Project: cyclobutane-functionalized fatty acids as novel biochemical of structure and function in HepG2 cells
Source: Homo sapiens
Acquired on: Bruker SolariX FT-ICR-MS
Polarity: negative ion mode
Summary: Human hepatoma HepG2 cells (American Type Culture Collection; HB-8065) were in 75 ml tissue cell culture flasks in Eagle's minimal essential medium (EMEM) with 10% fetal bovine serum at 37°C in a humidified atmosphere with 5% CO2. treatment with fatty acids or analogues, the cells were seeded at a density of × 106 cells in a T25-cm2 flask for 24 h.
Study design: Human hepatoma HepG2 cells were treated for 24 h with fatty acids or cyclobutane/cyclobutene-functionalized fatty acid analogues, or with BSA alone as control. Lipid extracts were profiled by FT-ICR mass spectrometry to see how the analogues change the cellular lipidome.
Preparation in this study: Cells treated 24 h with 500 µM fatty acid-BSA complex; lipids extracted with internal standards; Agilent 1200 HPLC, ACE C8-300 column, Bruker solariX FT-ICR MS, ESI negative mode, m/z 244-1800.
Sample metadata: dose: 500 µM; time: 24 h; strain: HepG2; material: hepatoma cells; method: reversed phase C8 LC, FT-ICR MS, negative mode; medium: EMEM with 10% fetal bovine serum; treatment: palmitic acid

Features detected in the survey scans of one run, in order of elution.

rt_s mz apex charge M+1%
2066 671.069 9.9e4 - -
2066 716.509 9.7e4 - -
2067 806.573 1.2e5 - -
2075 805.562 9.3e4 - -
2076 766.522 8.6e4 - -
2079 804.543 1.1e5 - -
2079 671.068 9.9e4 - -
2081 802.561 6.9e4 - -
2085 806.572 1.1e5 - -
2087 267.531 6.1e4 - -
2088 776.545 1.3e5 - -
2088 766.522 8.8e4 - -
2090 819.530 1.1e5 - -
2094 714.493 9.2e4 - -
2099 747.549 1.4e5 - -
2100 827.084 1.1e5 - -
2101 804.544 1.3e5 - -
2105 981.100 9.2e4 - -
2106 766.522 9.7e4 - -
2108 749.566 6.4e4 - -
2110 776.545 1.4e5 - -
2110 819.531 1.3e5 - -
2113 870.522 8.0e4 - -
2115 718.524 7.0e4 - -
2128 844.511 1.3e5 - -
2132 738.492 9.4e4 - -
2136 827.085 1.1e5 - -
2137 805.561 9.9e4 - -
2139 766.522 9.4e4 - -
2139 747.549 7.8e4 - -
2144 459.196 7.8e4 - -
2145 806.573 8.9e4 - -
2152 819.531 1.3e5 - -
2155 267.531 6.4e4 - -
2168 806.572 9.5e4 - -
2171 854.571 9.2e4 - -
2172 648.747 7.6e4 - -
2173 794.519 9.0e4 - -
2173 267.531 5.4e4 - -
2181 827.084 1.3e5 - -
2186 267.531 5.8e4 - -
2188 742.522 9.9e4 - -
2189 750.513 1.2e5 - -
2194 806.572 1.1e5 - -
2202 716.509 9.9e4 - -
2207 854.571 1.0e5 - -
2210 742.523 8.2e4 - -
2219 749.565 9.9e4 - -
2220 804.544 1.3e5 - -
2221 716.508 8.8e4 - -
2222 806.573 1.1e5 - -
2224 870.525 9.9e4 - -
2230 750.513 1.0e5 - -
2233 766.523 1.2e5 - -
2237 802.561 7.1e4 - -
2242 819.530 1.1e5 - -
2242 716.509 9.0e4 - -
2243 738.493 9.3e4 - -
2245 807.577 7.7e4 - -
2248 750.513 1.1e5 - -
2251 459.196 6.9e4 - -
2252 804.544 1.1e5 - -
2259 776.545 1.2e5 - -
2260 766.522 1.1e5 - -
2260 742.523 7.7e4 - -
2266 981.100 7.6e4 - -
2271 747.550 8.0e4 - -
2271 805.560 9.9e4 - -
2276 870.524 1.1e5 - -
2278 804.543 1.3e5 - -
2279 854.569 1.1e5 - -
2279 459.197 6.6e4 - -
2285 750.513 1.0e5 - -
2288 819.529 8.4e4 - -
2288 267.531 5.5e4 - -
2290 749.566 1.0e5 - -
2290 845.514 1.0e5 - -
2290 766.523 8.3e4 - -
2309 854.569 9.7e4 - -
2310 738.492 1.0e5 - -
2312 750.513 1.1e5 - -
2314 776.545 1.1e5 - -
2315 671.069 1.1e5 - -
2317 776.507 1.0e5 - -
2321 1421.886 1.0e5 - -
2322 738.493 9.0e4 - -
2330 794.518 9.0e4 - -
2330 807.577 7.2e4 - -
2331 819.531 8.4e4 - -
2332 854.570 1.3e5 - -
2338 738.492 1.2e5 - -
2341 776.508 1.0e5 - -
2342 827.083 9.7e4 - -
2347 764.505 7.5e4 - -
2350 750.513 9.7e4 - -
2356 806.573 1.3e5 - -
2356 766.523 1.2e5 - -
2359 827.083 1.1e5 - -
2360 776.508 9.8e4 - -
2361 804.543 1.1e5 - -
2363 258.858 8.1e4 - -
2366 870.524 1.2e5 - -
2366 819.530 9.0e4 - -
2366 793.516 1.3e5 - -
2369 716.509 7.8e4 - -
2374 766.522 8.5e4 - -
2377 1343.845 1.1e5 - -
2378 649.043 7.3e4 - -
2379 750.513 1.2e5 - -
2379 870.525 1.1e5 - -
2379 740.509 8.6e4 - -
2381 459.197 1.0e5 - -
2383 742.523 1.0e5 - -
2383 1398.895 1.0e5 - -
2384 981.097 9.7e4 - -
2386 776.508 9.2e4 - -
2387 1424.905 1.2e5 - -
2387 832.587 8.7e4 - -
2389 749.565 7.2e4 - -
2392 764.506 1.2e5 - -
2395 1450.916 1.1e5 - -
2397 793.517 1.3e5 - -
2398 766.521 1.1e5 - -
2400 870.526 1.0e5 - -
2404 827.085 1.2e5 - -
2406 776.508 8.1e4 - -
2410 804.543 1.3e5 - -
2410 459.197 6.2e4 - -
2416 830.560 9.9e4 - -
2421 459.196 8.6e4 - -
2422 258.858 7.4e4 - -
2423 776.508 8.7e4 - -
2426 845.515 1.0e5 - -
2427 805.561 1.2e5 - -
2427 766.522 1.1e5 - -
2430 764.506 8.6e4 - -
2436 845.514 1.2e5 - -
2436 258.859 5.8e4 - -
2439 671.068 1.3e5 - -
2444 802.561 8.4e4 - -
2445 793.516 1.2e5 - -
2445 764.505 8.7e4 - -
2446 845.514 9.6e4 - -
2448 827.084 1.1e5 - -
2448 776.508 8.5e4 - -
2450 750.513 8.7e4 - -
2450 258.858 7.0e4 - -
2452 870.524 1.1e5 - -
2456 819.531 1.1e5 - -
2461 258.858 7.0e4 - -
2467 1449.921 1.2e5 - -
2468 981.101 9.1e4 - -
2469 827.084 1.1e5 - -
2470 1400.901 1.2e5 - -
2470 805.560 1.2e5 - -
2479 819.530 1.3e5 - -
2480 845.513 8.5e4 - -
2486 671.068 1.2e5 - -
2486 258.858 6.2e4 - -
2487 793.516 1.3e5 - -
2489 766.522 1.2e5 - -
2490 776.508 9.4e4 - -
2493 855.571 9.1e4 - -
2493 258.858 6.0e4 - -
2495 459.197 9.7e4 - -
2497 819.531 1.1e5 - -
2498 1425.905 1.1e5 - -
2498 740.508 8.8e4 - -
2503 804.544 1.2e5 - -
2509 981.098 1.1e5 - -
2512 804.544 1.0e5 - -
2513 870.526 1.3e5 - -
2514 718.523 5.9e4 - -
2521 807.575 8.6e4 - -
2521 714.492 7.4e4 - -
2525 764.507 1.1e5 - -
2527 845.514 1.2e5 - -
2528 793.516 9.2e4 - -
2528 804.543 8.5e4 - -
2529 649.264 6.9e4 - -
2548 804.543 1.2e5 - -
2550 870.524 1.2e5 - -
2550 740.508 8.1e4 - -
2551 830.562 1.1e5 - -
2554 981.101 1.1e5 - -
2557 807.577 1.0e5 - -
2557 258.859 6.2e4 - -
2559 1399.890 1.2e5 - -
2562 716.508 8.8e4 - -
2564 1423.902 1.0e5 - -
2564 855.574 8.1e4 - -
2564 776.508 8.0e4 - -
2566 981.101 1.2e5 - -
2569 827.085 1.3e5 - -
2569 807.575 1.1e5 - -
2571 742.523 9.6e4 - -
2572 767.524 8.4e4 - -
2576 804.543 9.3e4 - -
2576 819.530 7.8e4 - -
2577 740.508 1.1e5 - -
